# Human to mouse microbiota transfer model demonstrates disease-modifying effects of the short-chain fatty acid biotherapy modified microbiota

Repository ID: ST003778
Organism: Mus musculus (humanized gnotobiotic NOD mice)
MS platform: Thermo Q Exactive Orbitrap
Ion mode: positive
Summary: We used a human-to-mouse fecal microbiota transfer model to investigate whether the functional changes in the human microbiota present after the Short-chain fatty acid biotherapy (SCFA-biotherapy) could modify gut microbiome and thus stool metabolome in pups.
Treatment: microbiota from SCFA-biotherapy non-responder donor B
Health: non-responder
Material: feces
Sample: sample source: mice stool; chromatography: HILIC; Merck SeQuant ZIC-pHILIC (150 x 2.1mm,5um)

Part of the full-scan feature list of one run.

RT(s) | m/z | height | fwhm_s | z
191 | 680.475 | 6.7e6 | 13 | -
192 | 490.427 | 5.9e6 | 20 | 1
195 | 569.478 | 6.7e6 | 30 | 1
198 | 429.373 | 1.0e7 | 31 | 1
198 | 445.368 | 6.2e6 | 32 | 1
203 | 736.590 | 7.2e6 | 17 | -
204 | 734.575 | 9.3e6 | 20 | 1
206 | 372.311 | 1.2e8 | 28 | 1
206 | 355.285 | 5.2e7 | 20 | 1
206 | 370.296 | 2.7e7 | 51 | 1
206 | 314.269 | 1.8e7 | 19 | -
206 | 299.259 | 1.4e7 | 26 | -
206 | 263.237 | 1.3e7 | 28 | -
206 | 337.274 | 1.1e7 | 28 | 1
206 | 420.314 | 9.9e6 | 30 | -
206 | 374.328 | 9.3e6 | 20 | 1
206 | 377.267 | 6.1e6 | 25 | 1
206 | 304.249 | 5.6e6 | 65 | 1
209 | 393.286 | 1.2e7 | 55 | 1
210 | 488.276 | 1.6e7 | 21 | -
210 | 537.288 | 7.4e6 | 59 | -
212 | 279.232 | 7.5e7 | 26 | 1
212 | 353.269 | 4.6e7 | 53 | 1
212 | 295.227 | 4.5e7 | 23 | 1
212 | 277.217 | 2.7e7 | 19 | 1
212 | 316.285 | 1.2e7 | 24 | -
212 | 388.306 | 9.7e6 | 52 | 1
212 | 281.249 | 9.1e6 | 30 | 1
212 | 282.280 | 8.9e6 | 71 | 1
212 | 312.254 | 7.7e6 | 18 | 1
212 | 597.329 | 6.9e6 | 26 | 1
213 | 351.253 | 1.4e7 | 55 | 1
213 | 283.264 | 1.4e7 | 20 | 1
213 | 318.301 | 1.2e7 | 15 | 1
213 | 293.212 | 1.0e7 | 33 | -
213 | 432.239 | 8.3e6 | 58 | 1
217 | 330.264 | 1.8e7 | 18 | 1
217 | 545.335 | 5.5e6 | 25 | 1
218 | 297.243 | 7.4e7 | 28 | 1
219 | 315.254 | 8.6e7 | 15 | 1
221 | 490.292 | 4.3e7 | 20 | 1
221 | 332.280 | 1.9e7 | 17 | 1
221 | 313.238 | 8.6e6 | 25 | -
226 | 317.270 | 7.2e6 | 15 | -
235 | 489.309 | 6.7e6 | 27 | -
236 | 207.160 | 5.1e7 | 22 | 1
236 | 224.186 | 2.8e7 | 20 | 1
241 | 288.290 | 7.6e6 | 54 | 1
241 | 229.144 | 6.6e6 | 45 | 1
242 | 496.341 | 1.8e7 | 50 | -
243 | 454.294 | 2.1e7 | 47 | -
243 | 533.297 | 8.4e6 | 31 | -
243 | 585.292 | 8.3e6 | 57 | 1
243 | 522.356 | 5.9e6 | 52 | 1
244 | 348.275 | 9.0e6 | 18 | 1
246 | 524.372 | 7.3e6 | 56 | -
248 | 422.311 | 7.5e6 | 20 | 1
249 | 333.264 | 6.0e6 | 17 | 1
251 | 440.278 | 2.9e7 | 41 | 1
251 | 497.345 | 5.6e6 | 49 | -
253 | 597.367 | 1.3e7 | 30 | 1
253 | 482.330 | 7.2e6 | 43 | -
255 | 595.350 | 1.6e7 | 33 | 1
262 | 441.373 | 1.1e7 | 65 | -
265 | 245.186 | 1.1e7 | 14 | -
277 | 231.171 | 7.3e6 | 8 | -
280 | 452.312 | 1.0e7 | 7 | 1
282 | 468.308 | 1.3e7 | 5 | 1
282 | 362.254 | 9.6e6 | 9 | 1
282 | 460.291 | 9.4e6 | 5 | 1
282 | 541.267 | 5.7e6 | 6 | 1
283 | 549.293 | 1.0e7 | 6 | 1
289 | 372.311 | 3.9e7 | 14 | -
289 | 355.285 | 1.6e7 | 14 | 1
289 | 441.373 | 7.0e6 | 14 | -
290 | 518.350 | 6.1e6 | 37 | -
298 | 426.322 | 2.1e7 | 8 | 1
298 | 245.186 | 1.2e7 | 12 | 1
300 | 362.254 | 1.2e7 | 7 | 1
300 | 639.325 | 7.4e6 | 9 | 1
300 | 460.291 | 5.9e6 | 10 | 1
301 | 468.308 | 1.0e7 | 8 | 1
301 | 309.207 | 6.1e6 | 9 | 1
302 | 556.299 | 9.8e6 | 9 | 1
302 | 549.294 | 9.8e6 | 6 | 1
302 | 231.171 | 9.5e6 | 15 | 1
302 | 541.267 | 7.9e6 | 6 | 1
302 | 297.144 | 9.0e6 | 36 | 1
302 | 351.155 | 6.7e6 | 20 | -
305 | 373.234 | 1.3e7 | 15 | 1
309 | 306.149 | 1.8e7 | 25 | 1
309 | 349.152 | 1.6e7 | 26 | 1
317 | 441.373 | 1.3e7 | 57 | 1
322 | 238.071 | 8.4e6 | 48 | -
322 | 195.123 | 6.9e6 | 26 | 1
328 | 253.180 | 7.9e6 | 64 | 1
330 | 211.133 | 7.6e6 | 79 | -
336 | 457.368 | 6.9e6 | 59 | 1
353 | 100.076 | 5.7e7 | 7 | -
360 | 401.208 | 9.1e6 | 26 | -
